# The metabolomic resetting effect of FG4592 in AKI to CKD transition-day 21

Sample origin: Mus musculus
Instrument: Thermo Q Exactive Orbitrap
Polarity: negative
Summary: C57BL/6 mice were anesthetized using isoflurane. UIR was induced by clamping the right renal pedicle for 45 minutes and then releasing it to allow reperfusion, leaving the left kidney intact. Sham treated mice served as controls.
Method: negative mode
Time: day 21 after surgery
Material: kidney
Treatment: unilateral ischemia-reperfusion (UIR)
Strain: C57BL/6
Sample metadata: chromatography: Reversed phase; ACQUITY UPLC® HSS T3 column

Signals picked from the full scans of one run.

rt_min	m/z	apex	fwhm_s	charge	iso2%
10.07	213.055	9.5e4	4	-	-
10.07	474.148	6.4e4	3	-	-
10.07	125.899	3.3e4	3	-	-
10.07	501.167	5.0e4	3	-	-
10.07	199.035	2.9e4	28	-	-
10.08	271.228	2.9e4	25	-	-
10.09	207.069	1.9e5	4	1	-
10.09	448.307	1.2e5	3	1	-
10.09	355.250	3.2e4	2	-	-
10.09	424.989	3.2e4	4	-	-
10.09	158.081	4.4e5	23	-	-
10.09	337.089	3.3e4	33	-	-
10.09	269.140	3.0e4	10	-	-
10.09	150.040	2.8e4	3	-	-
10.09	392.212	2.5e4	7	-	-
10.10	248.960	3.3e4	40	-	-
10.10	237.113	3.0e4	5	-	-
10.10	379.234	2.7e4	24	-	-
10.10	94.028	2.6e4	28	-	-
10.10	136.998	3.1e5	15	1	-
10.10	353.234	4.9e5	8	1	-
10.10	137.023	3.2e5	13	-	-
10.10	416.230	9.2e4	8	-	-
10.10	389.211	5.6e4	8	-	-
10.10	383.244	5.6e4	7	-	-
10.10	460.966	3.6e4	6	-	-
10.10	253.075	3.5e4	4	-	-
10.10	335.111	3.2e4	3	-	-
10.10	125.899	3.1e4	2	-	-
10.10	371.088	3.1e4	3	-	-
10.11	458.223	6.5e4	4	-	-
10.11	398.106	3.7e4	3	-	-
10.11	215.165	3.3e4	24	-	-
10.11	189.112	2.6e4	27	-	-
10.12	432.224	6.8e4	10	-	-
10.12	366.196	3.3e4	3	-	-
10.12	378.196	2.6e4	7	-	-
10.13	188.056	3.0e4	39	-	-
10.13	411.243	3.0e4	6	-	-
10.13	100.039	2.6e4	58	-	-
